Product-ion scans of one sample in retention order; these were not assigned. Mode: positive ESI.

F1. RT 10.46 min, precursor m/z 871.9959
mz_values = { 184.0666,184.0782,185.0808,573.4853,574.4794,574.5027,600.4943,600.5175,601.5201,686.5992,854.7055 };
intensity_values = { 10,34,7,24,73,37,12,100,88,67,15 };

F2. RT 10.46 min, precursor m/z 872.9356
mz_values = { 184.0714,551.5029,573.4805,575.4991,577.5208,599.4959,601.5152,687.6324,855.7128,855.7493 };
intensity_values = { 15,10,40,100,8,53,51,13,5,13 };

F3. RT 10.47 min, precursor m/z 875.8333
mz_values = { 263.2364,264.2400,265.2523,313.2726,339.2882,573.4843,574.4875,575.4979,576.5012,577.5132,578.5162,601.5137,602.5169,603.5317,604.5323,840.7454,858.7552,872.9711 };
intensity_values = { 8,4,5,4,4,5,9,80,100,68,82,75,100,23,43,7,42,7 };

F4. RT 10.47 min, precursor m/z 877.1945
mz_values = { 574.4852,575.4980,576.5024,577.5068,578.5176,579.5211,601.5149,602.5182,603.5215,604.5335,605.5368,841.7469,859.7577 };
intensity_values = { 3,28,83,100,64,65,18,69,88,15,17,4,21 };

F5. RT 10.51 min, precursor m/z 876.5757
mz_values = { 574.4874,575.4997,576.5041,577.5109,578.5190,579.5220,601.5159,602.5185,603.5216,604.5330,605.5368,858.7621,859.7625 };
intensity_values = { 5,39,100,81,73,37,31,86,52,17,8,7,12 };

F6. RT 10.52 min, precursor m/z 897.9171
mz_values = { 59.0635,207.9979,551.4926,552.4946,597.4894,599.4951,600.5065,601.5195,602.5054,603.5348,815.7119,841.8030,880.6980,880.7274,880.7549 };
intensity_values = { 6,7,28,25,6,97,100,18,29,6,21,7,14,14,42 };

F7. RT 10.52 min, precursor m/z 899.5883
mz_values = { 237.0818,247.2484,262.2192,265.2446,551.4978,552.5012,578.5136,597.4773,599.5011,600.5081,601.5152,602.5197,603.5286,604.5370,625.5173,881.7538,882.7640,883.7681,883.8005 };
intensity_values = { 4,3,3,3,9,9,4,5,59,27,100,55,60,7,8,10,10,29,11 };

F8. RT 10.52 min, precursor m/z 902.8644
mz_values = { 263.2367,265.2512,339.2888,577.5096,599.4990,600.5035,601.5127,602.5175,603.5212,604.5334,605.5362,606.5519,607.5500,628.5343,629.5379,867.7639,885.7742,899.8926 };
intensity_values = { 3,4,3,3,5,15,55,95,100,67,66,3,3,3,5,7,48,5 };

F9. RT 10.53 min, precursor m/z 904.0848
mz_values = { 59.0635,600.5027,601.5102,602.5171,603.5213,604.5266,605.5361,606.5400,630.5424,868.7673,886.7775,900.8959 };
intensity_values = { 5,6,22,60,98,100,60,48,3,4,33,3 };

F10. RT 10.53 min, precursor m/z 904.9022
mz_values = { 59.0638,601.5089,602.5146,603.5209,604.5263,605.5323,606.5406,607.5435,869.7728,886.7708,887.7812 };
intensity_values = { 17,10,34,71,100,87,51,30,3,3,33 };

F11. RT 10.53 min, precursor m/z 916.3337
mz_values = { 59.0636,263.2347,590.5186,601.5193,602.5161,603.5184,604.5303,610.8691,611.8758,612.8797,613.8868,614.8840,615.5300,616.5342,617.5435,618.5498,630.5535,880.7757,898.7844,898.8235,898.8650,905.7530,912.8712,916.3306 };
intensity_values = { 8,2,2,20,35,4,4,4,44,45,15,2,18,41,14,35,3,2,8,2,2,14,2,100 };

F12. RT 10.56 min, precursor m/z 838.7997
mz_values = { 523.4725,536.4754,537.4835,538.4827,539.4897,549.4846,550.4905,551.4938,552.5045,553.5042,563.4999,564.5051,565.5064,566.5047,566.5333,567.5151,567.5395,577.5140,578.5202,579.5209,592.5351,593.5321,593.5526,836.0834 };
intensity_values = { 6,4,14,29,30,4,12,29,23,18,24,68,100,3,8,7,3,10,30,41,4,4,3,10 };

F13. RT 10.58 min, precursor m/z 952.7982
mz_values = { 315.2690,339.2865,577.5129,597.4863,599.4999,601.5129,603.5307,605.5442,606.5504,607.5508,625.5161,627.5316,629.5454,631.5670,650.5145,651.5297,652.5342,653.5449,655.5587,657.5750,679.5605,917.7883,935.7944 };
intensity_values = { 5,5,4,5,10,14,61,11,22,20,16,15,20,3,4,7,4,100,43,8,6,7,77 };

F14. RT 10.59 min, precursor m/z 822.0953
mz_values = { 522.4370,522.4644,524.4809,547.4669,548.4717,549.4854,550.4898,550.5256,551.4830,576.5100,578.5382 };
intensity_values = { 18,27,9,23,99,100,83,14,5,19,24 };

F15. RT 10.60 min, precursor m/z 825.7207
mz_values = { 551.4991,552.5020 };
intensity_values = { 68,100 };

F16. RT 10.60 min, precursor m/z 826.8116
mz_values = { 551.4988,552.5026,553.5052 };
intensity_values = { 28,97,100 };

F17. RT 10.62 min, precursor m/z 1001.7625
mz_values = { 116.9707,143.1168,195.0349,577.5067,603.5286,855.7520,881.7410,919.7567,941.7365,984.6686,984.7059,1001.7576 };
intensity_values = { 6,3,90,10,10,5,23,8,28,11,12,100 };

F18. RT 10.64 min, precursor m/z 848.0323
mz_values = { 547.4773,548.4735,549.4792,550.4694,550.4900,573.4749,574.4835,575.5037,576.4911,576.5083,577.4977,602.5236,662.6265,724.6707,797.8177 };
intensity_values = { 10,100,83,10,65,67,53,46,71,76,28,92,34,16,25 };

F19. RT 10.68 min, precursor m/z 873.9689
mz_values = { 184.0746,185.0774,573.4839,574.4833,575.5013,576.5021,591.5305,599.5041,600.5025,601.5128,602.5180,603.5402,688.6270,800.7302,856.7328,856.7689,856.8394 };
intensity_values = { 40,5,27,61,52,100,8,18,37,29,55,5,51,3,24,17,5 };

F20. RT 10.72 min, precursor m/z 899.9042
mz_values = { 237.0836,247.2368,263.2347,265.2554,339.2909,563.4963,575.5020,575.5232,577.5194,589.5126,591.5286,593.5349,599.4946,600.4976,601.5163,601.6237,602.5187,602.5623,603.5321,604.5290,605.5518,617.5475,619.5582,631.5620,714.6326,864.7166,882.7528,882.8637 };
intensity_values = { 4,8,4,8,9,6,12,5,43,16,100,8,30,85,63,7,98,5,85,5,15,66,21,11,6,4,59,4 };

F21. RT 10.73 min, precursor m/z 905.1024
mz_values = { 265.2520,575.4998,576.5039,577.5081,601.5161,602.5186,603.5254,604.5327,605.5361,606.5502,607.5522,630.5500,631.5538,869.7782,887.7899,901.9084 };
intensity_values = { 3,4,6,6,14,42,71,93,100,39,40,6,9,3,23,4 };

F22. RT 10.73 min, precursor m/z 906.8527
mz_values = { 59.0639,576.5075,577.5038,602.5187,603.5241,604.5298,605.5352,606.5406,607.5457,608.5549,609.5621,631.5573,632.5553,633.5627,889.7949 };
intensity_values = { 12,3,4,10,26,54,88,100,74,22,12,3,4,4,12 };

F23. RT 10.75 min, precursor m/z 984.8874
mz_values = { 100.1131,601.5056,602.5159,603.5310,604.5304,606.5554,617.5317,639.5612,685.5817,924.7473,967.8261,981.7626,984.8828 };
intensity_values = { 7,1,2,2,3,1,1,1,1,2,11,1,100 };

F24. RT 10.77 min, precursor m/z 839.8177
mz_values = { 524.4731,537.4828,538.4863,551.4989,552.5025,565.5150,566.5181,580.5297,594.5468,766.7310,839.8052 };
intensity_values = { 1,1,3,6,11,11,25,2,1,3,100 };

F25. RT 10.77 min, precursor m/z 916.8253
mz_values = { 265.2522,339.2883,575.4985,589.5148,601.5142,603.5280,615.5330,617.5437,619.5598,629.5454,631.5606,643.5610,645.5768,881.7846,899.7979,913.8795,916.8211 };
intensity_values = { 5,3,4,18,39,74,9,100,40,7,13,4,4,3,23,5,72 };

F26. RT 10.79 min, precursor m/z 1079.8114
mz_values = { 116.9689,195.0355,884.7665,885.7706,921.7777,1079.7982 };
intensity_values = { 4,71,4,18,12,100 };

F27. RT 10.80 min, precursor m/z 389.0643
mz_values = { 116.9687,134.9794,195.0362,371.0555,389.0669 };
intensity_values = { 36,7,100,20,7 };

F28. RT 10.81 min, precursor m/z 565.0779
mz_values = { 116.9678,195.0364,268.9533,310.9955,329.0063,353.0376,371.0517,565.0753 };
intensity_values = { 5,27,5,5,18,3,100,7 };

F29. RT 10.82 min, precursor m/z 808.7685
mz_values = { 509.4875,535.5060,537.5192,549.4803,549.5273,551.4931,563.5364,628.5855,628.6083,668.6146,724.6833,775.5853,791.7346,791.7690,797.7736,797.8026,808.7673 };
intensity_values = { 18,100,69,32,4,14,32,3,3,5,23,4,17,4,18,15,68 };

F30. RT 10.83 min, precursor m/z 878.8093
mz_values = { 239.2366,265.2524,551.4991,577.5132,579.5280,605.5440,607.5565,861.7836,875.9866,878.8058 };
intensity_values = { 3,5,27,94,78,100,5,6,4,52 };

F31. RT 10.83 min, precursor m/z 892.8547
mz_values = { 265.2518,551.4969,575.4977,576.5013,577.5115,578.5222,579.5250,589.5154,590.5189,591.5247,592.5326,593.5373,594.5433,595.5505,603.5248,604.5322,605.5414,606.5418,607.5575,617.5464,618.5482,619.5541,620.5605,827.6459,857.7125,875.7172,875.7895 };
intensity_values = { 5,12,7,17,81,20,40,5,16,35,81,100,18,21,10,32,62,8,11,10,33,70,4,3,3,5,7 };

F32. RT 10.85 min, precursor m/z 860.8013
mz_values = { 561.5177,563.5360,575.4956,587.5364,589.5490,601.5076,843.7717,860.7920 };
intensity_values = { 56,100,7,29,15,10,22,87 };

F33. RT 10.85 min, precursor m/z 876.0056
mz_values = { 575.5002,576.5006,577.5122,578.5169,601.5144,602.5172,603.5345,604.5345,690.6403,858.7567 };
intensity_values = { 57,100,22,62,35,69,10,31,9,15 };

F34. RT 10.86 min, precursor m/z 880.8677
mz_values = { 551.4982,552.5041,553.5035,577.5154,578.5179,579.5220,580.5331,581.5364,605.5454,606.5488,607.5521,863.7861,877.9823 };
intensity_values = { 4,7,6,31,87,100,74,73,28,88,97,5,4 };

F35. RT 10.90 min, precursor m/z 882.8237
mz_values = { 551.4951,552.5027,553.5055,553.5292,554.4931,578.5170,579.5242,580.5268,581.5305,582.5391,583.5412,605.5508,606.5515,606.6252,607.5519,608.5578,609.5623,611.5921,626.5266,714.7381,780.7538,853.8403,880.0116,882.8234 };
intensity_values = { 1,3,1,1,1,3,13,17,16,10,8,1,3,1,11,17,11,1,1,1,5,10,1,100 };

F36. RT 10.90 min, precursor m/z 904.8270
mz_values = { 265.2533,339.2895,575.5006,577.5148,603.5290,605.5440,606.5833,606.9526,607.1583,607.3538,607.5575,631.5607,633.5775,887.7995,901.9218,904.8217 };
intensity_values = { 7,3,17,36,73,100,4,5,8,4,23,40,8,16,6,53 };

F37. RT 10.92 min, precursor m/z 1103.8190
mz_values = { 217.0177,909.7800,1103.8026 };
intensity_values = { 3,100,36 };

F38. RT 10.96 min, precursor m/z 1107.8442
mz_values = { 116.9688,195.0361,259.0641,601.5143,657.5728,659.5863,871.7676,1107.8403 };
intensity_values = { 6,100,5,5,5,5,22,86 };

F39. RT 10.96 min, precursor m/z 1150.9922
mz_values = { 237.0836,261.2216,549.4828,551.4997,569.4542,571.4695,573.4838,575.4995,577.5158,595.4661,597.4822,599.5013,601.5148,603.5323,829.7217,835.7028,851.7050,853.7208,855.7355,861.7253,872.7822,877.7151,879.7346,1133.9531,1150.9847 };
intensity_values = { 1,1,2,2,1,3,4,5,3,1,9,5,5,2,1,2,19,29,2,1,1,28,21,2,100 };

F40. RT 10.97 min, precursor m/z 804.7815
mz_values = { 184.0692,505.4784,507.4959,507.5294,519.5333,531.5128,533.5244,559.5377,561.5562,605.5522,689.6160,689.6367,689.6571,746.5638,796.2148,804.7705 };
intensity_values = { 3,5,22,9,2,22,57,12,12,3,4,12,4,4,12,100 };

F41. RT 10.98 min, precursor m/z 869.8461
mz_values = { 579.5293,580.5342,581.5370,582.5403,752.7225,825.8067 };
intensity_values = { 13,53,100,79,3,5 };

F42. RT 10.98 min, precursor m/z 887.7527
mz_values = { 266.2685,566.5556,574.4849,575.5079,576.5087,580.5400,581.5471,582.5453,588.5532,601.5126,602.5189,603.5346,604.5347,605.5462,629.5428,630.5435,869.8790,870.8021,887.7454 };
intensity_values = { 1,2,1,2,3,1,1,3,1,8,17,11,25,1,5,6,2,2,100 };

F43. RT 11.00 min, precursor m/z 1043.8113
mz_values = { 116.9680,195.0352,825.7980,879.7253,923.7943,961.8044,1043.8053 };
intensity_values = { 5,81,10,3,5,32,100 };

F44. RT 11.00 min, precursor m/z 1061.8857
mz_values = { 237.0825,825.8085,867.7678,867.8524,897.7758,1061.8811 };
intensity_values = { 6,100,46,18,6,34 };

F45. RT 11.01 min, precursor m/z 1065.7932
mz_values = { 195.0357,217.0168,825.8054,871.7596,923.7830,1047.8748,1065.7970 };
intensity_values = { 8,6,6,100,4,3,65 };

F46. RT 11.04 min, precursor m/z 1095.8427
mz_values = { 116.9686,195.0359,727.5009,825.8432,859.8700,911.7823,911.8207,925.8130,937.8134,987.8215,999.8127,1000.7878,1013.8441,1030.8309,1060.8628,1078.0344,1095.8441 };
intensity_values = { 5,59,2,3,2,2,5,3,11,2,2,4,5,3,4,2,100 };

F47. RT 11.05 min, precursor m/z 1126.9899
mz_values = { 237.0843,261.2209,545.4546,547.4697,549.4849,551.5021,571.4703,573.4850,575.5013,577.5172,597.4885,599.4976,601.5173,603.5315,827.7084,829.7238,837.7267,853.7248,855.7377,881.7466,1109.9666,1126.9869 };
intensity_values = { 1,2,1,2,3,1,4,16,14,5,1,9,6,3,14,8,2,26,25,1,4,100 };

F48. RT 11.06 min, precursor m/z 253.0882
mz_values = { 59.0632,88.9382,114.9530,116.9681,134.9786,195.0361,253.0901 };
intensity_values = { 41,3,4,79,6,100,15 };

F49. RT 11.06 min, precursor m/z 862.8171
mz_values = { 561.5175,563.5359,565.5513,575.4992,577.5162,589.5513,591.5692,603.5280,617.5910,845.7885,855.8531,862.8146 };
intensity_values = { 10,100,75,17,10,72,18,11,3,15,3,90 };

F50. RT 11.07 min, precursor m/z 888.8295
mz_values = { 561.5197,563.5403,573.4850,587.5322,589.5509,591.5663,601.5134,603.5312,615.5679,617.5846,871.8065,888.8265 };
intensity_values = { 4,3,3,5,95,91,15,11,6,15,27,100 };

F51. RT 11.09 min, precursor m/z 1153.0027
mz_values = { 237.0835,261.2201,339.2891,571.4681,573.4843,575.4979,577.5170,597.4819,599.5002,601.5127,603.5313,835.7067,853.7212,855.7372,863.7455,879.7366,881.7538,912.8104,1057.7573,1087.7988,1135.9733,1152.9994 };
intensity_values = { 2,2,1,3,7,7,5,5,16,9,5,2,33,22,1,27,21,2,1,1,3,100 };

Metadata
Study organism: Mus musculus
Health: control
Genotype: db/m control
Material: Sciatic Nerve
Method: positive ion mode
Project: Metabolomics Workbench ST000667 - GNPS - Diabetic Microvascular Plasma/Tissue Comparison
